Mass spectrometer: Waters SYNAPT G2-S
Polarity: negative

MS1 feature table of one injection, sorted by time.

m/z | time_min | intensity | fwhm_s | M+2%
387.234 | 6.09 | 4.5e2 | 28 | -
362.161 | 6.09 | 2.9e2 | 35 | -
337.089 | 6.09 | 2.8e2 | 37 | -
663.247 | 6.17 | 1.0e3 | 37 | -
343.114 | 6.17 | 8.5e2 | 28 | -
429.132 | 6.17 | 7.5e2 | 20 | -
284.146 | 6.17 | 5.1e2 | 32 | -
385.218 | 6.17 | 4.0e2 | 54 | -
423.159 | 6.23 | 1.4e3 | 32 | -
395.184 | 6.23 | 1.4e3 | 29 | -
231.050 | 6.23 | 1.3e3 | 41 | -
497.193 | 6.28 | 1.4e3 | 29 | -
463.114 | 6.28 | 1.2e3 | 49 | -
510.234 | 6.28 | 1.2e3 | 32 | -
481.125 | 6.28 | 7.5e2 | 33 | -
319.117 | 6.28 | 6.1e2 | 33 | -
285.168 | 6.37 | 1.3e3 | 29 | -
297.168 | 6.37 | 1.2e3 | 32 | -
503.241 | 6.37 | 1.0e3 | 32 | -
555.234 | 6.37 | 9.5e2 | 29 | -
369.222 | 6.37 | 7.0e2 | 90 | -
364.170 | 6.37 | 6.6e2 | 37 | -
499.208 | 6.43 | 1.2e3 | 25 | -
432.190 | 6.43 | 1.0e3 | 54 | -
531.269 | 6.43 | 1.0e3 | 25 | -
359.167 | 6.43 | 7.9e2 | 20 | -
245.077 | 6.43 | 5.9e2 | 37 | -
295.151 | 6.43 | 5.4e2 | 45 | -
403.190 | 6.51 | 1.4e3 | 32 | -
376.174 | 6.51 | 1.2e3 | 33 | -
291.118 | 6.51 | 1.2e3 | 25 | -
463.247 | 6.51 | 1.1e3 | 12 | -
270.141 | 6.51 | 8.8e2 | 20 | -
399.196 | 6.51 | 3.3e2 | 37 | -
313.162 | 6.56 | 1.0e3 | 40 | -
373.181 | 6.56 | 1.0e3 | 41 | -
325.198 | 6.56 | 9.8e2 | 29 | -
430.173 | 6.56 | 7.9e2 | 29 | -
427.226 | 6.56 | 3.9e2 | 45 | -
315.177 | 6.64 | 1.3e3 | 49 | -
255.157 | 6.64 | 1.1e3 | 49 | -
483.177 | 6.64 | 1.1e3 | 24 | -
367.208 | 6.64 | 1.0e3 | 29 | -
469.197 | 6.64 | 1.0e3 | 33 | -
315.081 | 6.64 | 7.7e2 | 15 | -
488.185 | 6.64 | 6.6e2 | 32 | -
287.184 | 6.64 | 5.1e2 | 15 | -
461.212 | 6.70 | 1.3e3 | 29 | -
679.170 | 6.70 | 1.1e3 | 15 | -
277.105 | 6.70 | 9.1e2 | 33 | -
391.228 | 6.70 | 9.1e2 | 20 | -
481.161 | 6.70 | 5.1e2 | 52 | -
507.177 | 6.70 | 4.2e2 | 24 | -
151.923 | 6.70 | 3.6e2 | 69 | -
346.165 | 6.76 | 1.3e3 | 24 | -
441.131 | 6.76 | 1.2e3 | 20 | -
349.198 | 6.76 | 1.2e3 | 12 | -
532.305 | 6.76 | 9.1e2 | 24 | -
415.225 | 6.76 | 8.7e2 | 37 | -
458.203 | 6.76 | 8.3e2 | 24 | -
267.158 | 6.76 | 7.2e2 | 61 | -
497.267 | 6.76 | 6.6e2 | 52 | -
233.065 | 6.76 | 5.9e2 | 24 | -
477.261 | 6.76 | 5.0e2 | 33 | -
499.246 | 6.76 | 4.8e2 | 49 | -
242.942 | 6.76 | 4.7e2 | 72 | -
289.882 | 6.76 | 3.7e2 | 45 | -
641.340 | 6.84 | 1.0e3 | 40 | -
392.195 | 6.84 | 6.9e2 | 37 | -
553.255 | 6.84 | 6.0e2 | 32 | -
479.181 | 6.90 | 1.0e3 | 70 | -
405.243 | 6.90 | 6.1e2 | 21 | -
441.243 | 6.90 | 5.4e2 | 32 | -
429.243 | 6.90 | 4.1e2 | 25 | -
402.189 | 6.98 | 1.1e3 | 17 | -
465.205 | 6.98 | 6.6e2 | 40 | -
491.220 | 6.98 | 5.2e2 | 45 | -
415.227 | 6.98 | 5.0e2 | 37 | -
351.214 | 6.98 | 4.8e2 | 52 | -
453.205 | 6.98 | 4.7e2 | 37 | -
495.252 | 7.04 | 1.4e3 | 17 | -
353.229 | 7.04 | 1.1e3 | 29 | -
348.181 | 7.04 | 9.9e2 | 42 | -
343.172 | 7.04 | 8.4e2 | 17 | -
471.216 | 7.04 | 7.4e2 | 37 | -
185.117 | 7.04 | 5.5e2 | 37 | -
485.230 | 7.04 | 5.5e2 | 65 | -
487.283 | 7.04 | 4.6e2 | 20 | -
473.269 | 7.04 | 4.1e2 | 21 | -
503.276 | 7.04 | 3.8e2 | 25 | -
446.245 | 7.04 | 3.7e2 | 40 | -
695.350 | 7.12 | 8.4e2 | 25 | -
225.066 | 7.12 | 6.5e2 | 45 | -
443.258 | 7.12 | 4.0e2 | 32 | -
239.075 | 7.18 | 1.4e3 | 32 | -
353.195 | 7.18 | 1.1e3 | 24 | -
444.270 | 7.18 | 5.9e2 | 25 | -
457.235 | 7.18 | 5.4e2 | 28 | -
499.284 | 7.18 | 4.8e2 | 33 | -
653.089 | 7.18 | 4.6e2 | 20 | -
